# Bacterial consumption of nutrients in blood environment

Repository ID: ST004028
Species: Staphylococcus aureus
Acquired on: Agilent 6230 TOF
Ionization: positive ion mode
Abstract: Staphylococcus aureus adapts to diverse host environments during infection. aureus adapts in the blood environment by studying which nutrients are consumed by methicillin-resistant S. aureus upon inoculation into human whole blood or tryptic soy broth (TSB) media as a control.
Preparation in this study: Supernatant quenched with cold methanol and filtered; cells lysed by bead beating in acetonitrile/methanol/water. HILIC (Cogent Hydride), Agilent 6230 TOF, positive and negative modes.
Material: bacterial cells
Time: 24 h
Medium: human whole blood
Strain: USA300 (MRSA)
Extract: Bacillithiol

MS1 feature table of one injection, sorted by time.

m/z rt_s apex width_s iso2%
263.064 159 1.4e4 18 -
226.182 159 1.3e4 94 -
718.352 159 1.2e4 95 -
319.242 159 1.2e4 67 -
161.133 159 1.1e4 99 -
571.277 159 1.0e4 7 -
670.202 159 8.9e3 86 -
259.183 159 8.8e3 13 -
520.436 159 8.7e3 123 -
469.116 159 8.5e3 101 -
146.116 160 5.2e4 92 -
200.103 160 3.5e4 6 -
399.307 160 3.4e4 38 -
130.089 160 2.9e4 101 -
228.201 160 2.9e4 97 -
243.030 160 2.8e4 22 -
279.214 160 1.5e4 132 -
462.216 160 1.2e4 124 -
370.356 160 1.2e4 48 -
286.081 160 1.2e4 7 -
199.182 161 3.3e4 86 -
277.095 161 1.8e4 11 -
120.047 161 1.5e4 6 -
413.325 161 8.9e3 41 -
275.074 161 8.4e3 17 -
165.133 161 8.0e3 17 -
195.110 162 1.2e4 5 -
411.057 162 9.3e3 97 -
152.069 163 1.3e4 13 -
300.272 163 1.1e4 9 -
369.253 163 9.3e3 57 -
230.119 163 8.8e3 9 -
466.340 164 1.4e4 42 -
280.160 164 9.8e3 13 -
295.212 164 8.8e3 19 -
90.089 164 8.1e3 18 -
149.114 165 1.7e4 32 -
245.115 165 1.4e4 7 -
213.123 166 1.8e4 15 -
495.076 166 1.3e4 12 -
172.068 166 8.2e3 5 -
376.056 167 4.7e4 8 -
501.070 167 3.7e4 8 -
773.080 167 3.4e4 8 31
626.084 167 2.4e4 7 -
186.069 167 2.4e4 7 -
398.039 167 2.3e4 9 -
189.036 167 1.3e4 13 -
273.025 167 1.2e4 8 -
751.097 167 1.1e4 6 -
414.030 167 9.9e3 8 -
636.084 167 9.4e3 8 -
292.069 167 8.7e3 5 -
745.103 167 8.1e3 5 -
523.054 168 2.5e4 9 -
163.980 168 2.4e4 14 -
620.091 168 1.2e4 8 -
746.045 168 1.2e4 6 -
539.028 168 1.0e4 8 -
208.085 168 8.5e3 8 -
503.070 168 8.3e3 7 -
148.005 169 2.6e4 12 -
225.100 169 1.4e4 7 -
143.049 169 9.4e3 10 -
259.187 169 8.4e3 11 -
658.061 169 7.9e3 11 -
370.061 170 4.3e4 27 -
408.361 170 1.0e4 25 -
71.051 170 9.7e3 85 -
401.129 170 8.6e3 141 -
298.056 170 8.5e3 11 -
325.325 170 8.1e3 84 -
195.119 171 1.1e4 15 -
144.119 171 1.1e4 71 -
458.380 172 1.3e4 117 -
459.329 172 1.1e4 9 -
556.280 172 8.9e3 117 -
136.115 172 8.5e3 34 -
384.351 173 4.3e4 100 -
194.052 173 2.8e4 19 -
248.064 173 1.9e4 33 -
173.126 173 1.5e4 10 -
142.097 173 1.5e4 9 -
408.033 173 1.3e4 30 -
515.417 173 1.3e4 73 -
392.044 173 1.2e4 22 -
660.313 173 9.7e3 85 -
537.539 174 5.2e4 84 -
438.302 174 1.1e4 10 -
246.220 174 8.1e3 5 -
74.060 175 4.2e4 94 -
588.475 175 3.1e4 126 -
344.235 175 1.8e4 165 -
204.104 175 1.2e4 12 -
460.321 175 8.7e3 13 -
482.407 176 2.4e4 203 -
349.161 176 2.2e4 7 -
213.129 176 1.8e4 7 -
173.023 176 1.6e4 55 -
385.348 176 1.4e4 99 -
144.050 177 4.7e4 12 -
229.125 177 1.6e4 33 -
342.335 177 1.4e4 81 -
518.351 177 1.1e4 121 -
452.388 177 1.1e4 46 -
165.105 177 1.0e4 5 -
539.344 177 1.0e4 48 -
526.299 177 9.3e3 9 -
295.214 177 9.2e3 14 -
263.059 178 2.0e4 64 -
793.605 178 1.7e4 131 -
450.387 178 1.5e4 18 -
253.101 178 8.6e3 12 -
190.103 178 8.3e3 15 -
165.144 178 7.9e3 30 -
224.116 179 3.6e4 14 -
502.299 179 3.1e4 13 -
187.052 179 1.0e4 23 -
230.121 179 9.9e3 9 -
566.576 179 8.7e3 86 -
528.413 179 8.6e3 108 -
277.095 180 4.0e4 11 -
280.266 180 1.5e4 97 -
504.322 180 9.8e3 8 -
243.133 180 9.7e3 6 -
423.231 180 7.9e3 22 -
181.101 181 4.2e4 13 -
365.162 181 2.3e4 25 -
173.075 181 1.9e4 13 -
400.132 181 1.7e4 188 -
381.091 181 1.4e4 11 -
425.349 181 9.3e3 18 -
380.254 181 8.0e3 7 -
482.297 182 5.1e4 7 -
581.353 182 1.6e4 13 -
589.470 182 1.5e4 129 -
785.508 182 1.2e4 13 -
90.089 182 1.0e4 14 -
408.355 182 9.7e3 20 -
197.155 182 8.1e3 54 -
480.313 183 3.3e4 13 -
744.342 183 1.1e4 232 -
226.123 183 1.0e4 11 -
367.102 183 9.6e3 8 -
792.605 184 3.2e4 125 -
259.221 184 2.5e4 6 -
415.297 184 8.8e3 69 -
134.082 185 5.3e4 93 -
207.119 185 1.5e4 8 -
216.101 186 2.2e4 35 -
538.344 187 2.6e4 58 -
149.117 187 1.3e4 60 -
413.311 187 9.9e3 9 -
304.092 187 8.5e3 41 -
478.298 188 3.9e4 32 -
336.322 188 1.4e4 174 -
152.076 188 8.6e3 29 -
128.107 189 1.7e4 133 -
291.096 189 8.9e3 25 -
454.298 190 5.5e4 11 -
476.323 190 1.3e4 16 -
283.022 190 9.6e3 32 -
812.544 191 4.2e4 97 -
485.267 191 1.6e4 155 -
115.088 191 1.1e4 68 -
427.218 191 8.7e3 42 -
505.077 192 1.6e4 50 -
148.026 192 1.3e4 13 -
192.077 192 1.1e4 17 -
280.164 192 1.0e4 44 -
147.028 193 1.6e4 26 -
768.160 193 1.6e4 172 -
267.033 193 8.7e3 23 -
206.052 194 5.3e4 32 -
293.089 194 3.3e4 14 -
176.076 194 1.5e4 44 -
253.105 194 9.2e3 18 -
151.107 194 9.1e3 35 -
838.560 194 8.5e3 104 -
441.248 194 8.3e3 42 -
176.142 195 9.4e3 95 -
178.057 196 4.9e4 27 -
393.214 196 1.3e4 32 -
300.285 196 1.2e4 71 -
813.676 196 1.0e4 85 -
815.700 197 5.1e4 83 18
148.130 197 4.1e4 47 -
489.082 197 2.7e4 44 -
527.058 197 1.3e4 48 -
836.544 197 1.0e4 100 -
388.261 198 1.5e4 34 -
142.107 198 9.3e3 5 -
399.249 199 1.5e4 9 -
580.325 199 9.3e3 194 -
1128.494 199 9.0e3 174 -
286.074 200 2.3e4 67 -
813.547 200 2.3e4 98 -
381.089 200 1.7e4 13 -
450.411 200 1.3e4 75 -
267.028 200 9.9e3 67 -
341.109 200 9.1e3 12 -
289.146 200 8.0e3 10 -
365.115 201 4.8e4 5 -
380.257 201 1.2e4 11 -
587.163 201 9.8e3 10 -
415.301 201 8.2e3 27 -
609.118 201 7.9e3 7 -
207.115 202 4.1e4 10 -
244.194 202 1.2e4 65 -
251.074 202 1.1e4 13 -
459.320 202 1.0e4 11 -
230.186 202 8.8e3 6 -
223.096 203 9.1e3 7 -
437.247 203 9.0e3 11 -
237.092 204 1.6e4 26 -
295.203 204 8.1e3 7 -
157.135 205 1.1e4 34 -
434.316 205 1.1e4 6 -
459.325 205 9.2e3 46 -
549.035 205 8.6e3 58 -
413.312 206 1.1e4 9 -
434.324 206 1.1e4 78 -
788.544 206 1.0e4 91 -
151.106 206 8.8e3 15 -
484.261 207 5.1e4 207 -
262.183 207 2.7e4 199 -
380.341 207 1.5e4 196 -
525.275 207 1.1e4 36 -
426.216 208 3.3e4 122 -
533.400 208 2.3e4 128 -
402.971 208 1.3e4 64 -
305.160 209 2.1e4 15 -
361.149 209 9.3e3 12 -
736.544 210 4.4e4 118 -
767.157 210 4.1e4 193 -
538.340 210 2.4e4 15 -
386.997 210 1.7e4 44 -
273.169 210 1.5e4 44 -
297.291 210 1.2e4 95 -
511.065 210 1.2e4 47 -
251.076 210 1.1e4 14 -
291.092 210 1.0e4 30 -
142.108 211 9.5e3 23 -
296.143 211 9.4e3 37 -
837.346 212 1.4e4 278 -
539.356 212 9.5e3 43 -
533.047 212 8.5e3 44 -
245.093 213 4.1e4 9 -
318.191 213 3.7e4 13 -
440.244 213 3.0e4 133 -
610.627 213 2.9e4 99 -
483.284 213 1.9e4 91 -
374.256 213 1.5e4 12 -
135.111 213 1.2e4 43 -
243.117 213 1.1e4 9 -
125.088 213 8.1e3 33 -
350.330 214 2.6e4 192 -
538.391 214 1.7e4 15 -
473.348 214 1.6e4 183 -
538.359 215 2.3e4 21 -
540.326 215 1.5e4 128 -
322.194 215 1.4e4 68 -
472.342 215 1.2e4 86 -
629.298 215 1.1e4 211 -
964.468 215 1.1e4 274 -
283.048 215 1.1e4 6 -
882.281 215 8.0e3 104 -
487.364 216 2.7e4 172 -
202.096 216 1.4e4 38 -
611.630 216 1.3e4 96 -
280.168 216 9.3e3 17 -
408.352 217 1.1e4 40 -
638.658 217 1.1e4 101 -
370.351 217 8.8e3 11 -
444.343 218 1.6e4 159 -
441.254 218 9.6e3 21 -
349.131 219 2.1e4 33 -
517.368 219 1.1e4 186 -
366.159 219 8.0e3 15 -
437.247 220 1.1e4 11 -
501.377 220 1.0e4 187 -
331.213 220 8.8e3 66 -
295.212 220 8.8e3 18 -
385.160 221 3.3e4 42 -
222.108 221 1.2e4 14 -
666.689 221 1.2e4 104 -
273.167 222 1.5e4 10 -
140.106 222 1.3e4 36 -
408.150 222 1.2e4 13 -
427.222 222 9.6e3 19 -
515.419 222 8.8e3 8 -
386.169 222 8.0e3 17 -
394.357 223 4.3e4 204 -
881.357 223 1.4e4 206 -
342.328 223 1.1e4 19 -
432.286 223 1.1e4 42 -
319.238 223 1.1e4 8 -
142.106 223 1.0e4 16 -
794.323 223 8.7e3 199 -
140.076 224 1.9e4 33 -
457.352 224 1.6e4 172 -
457.437 224 1.3e4 109 -
515.412 224 8.7e3 13 -
429.329 225 2.3e4 75 -
385.296 225 1.8e4 71 -
826.219 225 1.6e4 195 -
827.214 225 1.3e4 177 -
631.067 226 8.6e3 61 -
356.292 227 8.2e3 21 -
223.150 228 1.4e4 9 -
415.300 228 9.8e3 116 -
430.324 228 8.6e3 42 -
570.460 229 1.7e4 204 -
575.417 229 1.3e4 141 -
423.233 229 1.0e4 55 -
150.063 229 9.6e3 7 -
542.220 229 9.1e3 56 -
151.105 229 8.3e3 9 -
824.224 230 2.0e4 196 -
305.167 230 2.0e4 85 -
140.024 230 8.5e3 12 -
793.319 231 1.5e4 278 -
713.094 231 1.5e4 170 -
137.054 231 1.1e4 13 -
619.440 231 9.5e3 182 -
712.393 231 9.4e3 253 -
921.446 231 9.0e3 275 -
925.398 231 8.1e3 155 -
96.044 232 4.3e4 12 -
488.364 232 1.1e4 170 -
137.059 232 1.0e4 7 -
318.191 233 5.5e4 10 -
245.097 233 5.2e4 9 -
374.253 233 2.0e4 5 -
593.093 233 1.9e4 71 -
711.096 233 1.7e4 172 -
165.117 233 1.2e4 16 -
512.419 233 1.1e4 203 -
441.248 233 9.2e3 15 -
540.443 233 8.4e3 181 -
443.340 234 5.2e4 173 -
399.311 234 5.1e4 143 -
283.055 234 3.6e4 10 19
308.106 234 1.9e4 7 -
350.062 234 1.8e4 72 -
195.124 234 1.2e4 138 -
165.111 234 1.1e4 97 -
478.304 234 1.1e4 18 -
125.083 234 1.1e4 22 -
658.512 234 1.0e4 202 -
449.196 234 9.9e3 7 -
339.208 234 9.7e3 108 -
325.126 234 9.4e3 6 -
585.273 235 1.3e4 195 -
541.241 235 1.2e4 131 -
609.090 235 8.1e3 49 -
475.328 235 7.9e3 13 -
369.262 236 1.1e4 24 -
452.387 236 1.1e4 89 -
387.005 237 1.8e4 37 -
615.082 237 1.5e4 63 -
413.312 237 1.4e4 78 -
575.486 237 1.1e4 80 -
766.555 237 9.2e3 4 -
474.352 237 8.8e3 22 -
697.104 238 1.1e4 51 -
834.560 238 8.9e3 11 -
425.212 238 7.9e3 18 -
427.365 239 2.6e4 108 -
385.299 239 1.9e4 77 -
57.069 239 1.6e4 160 -
183.090 239 9.7e3 22 -
297.288 239 9.3e3 38 -
441.254 239 8.9e3 52 -
154.123 239 8.8e3 21 -
99.091 240 1.9e4 118 -
770.157 240 1.5e4 172 -
830.568 240 1.1e4 61 -
620.412 240 1.1e4 15 -
366.161 240 7.9e3 19 -
825.568 241 1.1e4 12 -
428.376 242 2.9e4 145 -
422.229 242 2.7e4 118 -
448.346 242 2.7e4 137 -
222.110 242 1.3e4 6 -
450.347 242 1.3e4 78 -
754.182 242 1.0e4 13 -
386.168 242 8.4e3 10 -
250.174 242 8.3e3 6 -
789.277 243 1.8e4 8 -
789.367 243 9.2e3 94 -
732.200 243 8.2e3 10 -
164.040 244 1.9e4 27 -
588.251 244 1.4e4 14 -
125.077 244 1.1e4 9 -
526.096 244 8.6e3 12 -
280.144 245 9.7e3 18 -
369.246 246 1.2e4 10 -
497.269 246 8.1e3 18 -
318.235 246 7.8e3 9 -
